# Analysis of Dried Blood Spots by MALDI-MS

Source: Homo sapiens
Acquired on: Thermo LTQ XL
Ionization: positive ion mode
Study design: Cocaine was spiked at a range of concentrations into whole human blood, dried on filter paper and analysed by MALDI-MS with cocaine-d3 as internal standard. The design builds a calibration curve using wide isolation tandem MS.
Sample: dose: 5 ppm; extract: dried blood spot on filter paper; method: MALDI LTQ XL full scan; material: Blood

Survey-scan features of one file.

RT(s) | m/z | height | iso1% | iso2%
1 | 275.2 | 6.0e6 | - | -
1 | 178.1 | 3.4e6 | - | -
1 | 240.1 | 2.5e6 | - | -
1 | 246.0 | 2.3e6 | - | -
1 | 290.0 | 2.2e6 | - | -
1 | 288.0 | 2.1e6 | - | -
1 | 280.1 | 1.6e6 | - | -
1 | 278.3 | 1.5e6 | - | -
1 | 292.4 | 1.4e6 | - | -
1 | 272.2 | 1.4e6 | - | -
1 | 304.0 | 1.4e6 | - | -
1 | 187.4 | 1.3e6 | - | -
1 | 277.3 | 1.1e6 | - | -
1 | 188.4 | 1.1e6 | - | -
1 | 306.1 | 1.1e6 | - | -
1 | 254.2 | 1.1e6 | - | -
1 | 253.2 | 1.0e6 | - | -
1 | 299.1 | 9.6e5 | - | -
1 | 267.1 | 9.4e5 | - | -
1 | 350.5 | 9.3e5 | - | -
1 | 256.2 | 9.2e5 | - | -
1 | 166.1 | 8.7e5 | - | -
1 | 270.0 | 8.6e5 | - | -
1 | 291.3 | 8.1e5 | - | -
1 | 268.0 | 7.9e5 | - | -
1 | 269.0 | 7.7e5 | - | -
1 | 174.2 | 7.3e5 | - | -
1 | 191.3 | 6.7e5 | - | -
1 | 203.4 | 6.6e5 | - | -
1 | 173.1 | 6.4e5 | - | -
1 | 305.1 | 6.3e5 | - | -
1 | 257.3 | 6.0e5 | - | -
1 | 202.4 | 5.6e5 | - | -
1 | 201.2 | 5.6e5 | - | -
1 | 175.3 | 5.5e5 | - | -
1 | 378.5 | 5.4e5 | - | -
1 | 300.0 | 5.3e5 | - | -
1 | 271.0 | 5.2e5 | - | -
1 | 265.5 | 5.1e5 | - | -
1 | 346.5 | 5.1e5 | - | -
1 | 228.4 | 5.1e5 | - | -
1 | 437.3 | 4.7e5 | - | -
1 | 232.3 | 4.5e5 | - | -
1 | 200.1 | 4.3e5 | - | -
1 | 186.4 | 4.1e5 | - | -
1 | 446.3 | 4.0e5 | - | -
1 | 459.3 | 4.0e5 | - | -
1 | 259.1 | 3.8e5 | - | -
1 | 210.5 | 3.6e5 | - | -
1 | 483.2 | 3.6e5 | - | -
1 | 171.5 | 3.6e5 | - | -
1 | 448.3 | 3.5e5 | - | -
1 | 194.2 | 3.5e5 | - | -
1 | 247.3 | 3.5e5 | - | -
1 | 195.2 | 3.4e5 | - | -
1 | 182.4 | 3.4e5 | - | -
1 | 193.2 | 3.3e5 | - | -
1 | 444.3 | 3.2e5 | - | -
1 | 496.3 | 3.0e5 | - | -
1 | 196.2 | 3.0e5 | - | -
1 | 460.3 | 3.0e5 | - | -
1 | 140.4 | 2.9e5 | - | -
1 | 430.4 | 2.8e5 | - | -
1 | 470.2 | 2.7e5 | - | -
1 | 138.4 | 2.7e5 | - | -
1 | 139.3 | 2.7e5 | - | -
1 | 472.2 | 2.7e5 | - | -
1 | 462.3 | 2.6e5 | - | -
1 | 484.3 | 2.6e5 | - | -
1 | 474.3 | 2.6e5 | - | -
1 | 141.5 | 2.3e5 | - | -
1 | 197.1 | 2.3e5 | - | -
1 | 494.2 | 2.2e5 | - | -
1 | 486.3 | 2.2e5 | - | -
1 | 215.3 | 2.1e5 | - | -
1 | 233.2 | 2.0e5 | - | -
1 | 488.3 | 1.8e5 | - | -
1 | 151.3 | 1.7e5 | - | -
1 | 492.3 | 1.5e5 | - | -
1 | 132.4 | 1.3e5 | - | -
1 | 146.1 | 1.2e5 | - | -
1 | 172.3 | 8.7e4 | - | -
1 | 114.1 | 7.0e4 | - | -
1 | 449.3 | 4.6e5 | - | -
1 | 451.3 | 3.7e5 | - | -
1 | 461.3 | 3.6e5 | - | -
1 | 463.3 | 3.0e5 | - | -
1 | 482.3 | 2.6e5 | - | -
1 | 475.3 | 2.5e5 | - | -
1 | 487.3 | 2.4e5 | - | -
1 | 452.3 | 2.3e5 | - | -
1 | 489.3 | 1.8e5 | - | -
1 | 476.3 | 1.7e5 | - | -
2 | 314.0 | 4.2e7 | - | -
2 | 225.3 | 1.4e7 | - | -
2 | 274.5 | 1.2e7 | - | -
2 | 223.2 | 6.3e6 | - | -
2 | 313.1 | 5.8e6 | - | -
2 | 177.3 | 2.5e6 | - | -
2 | 218.9 | 2.4e6 | - | -
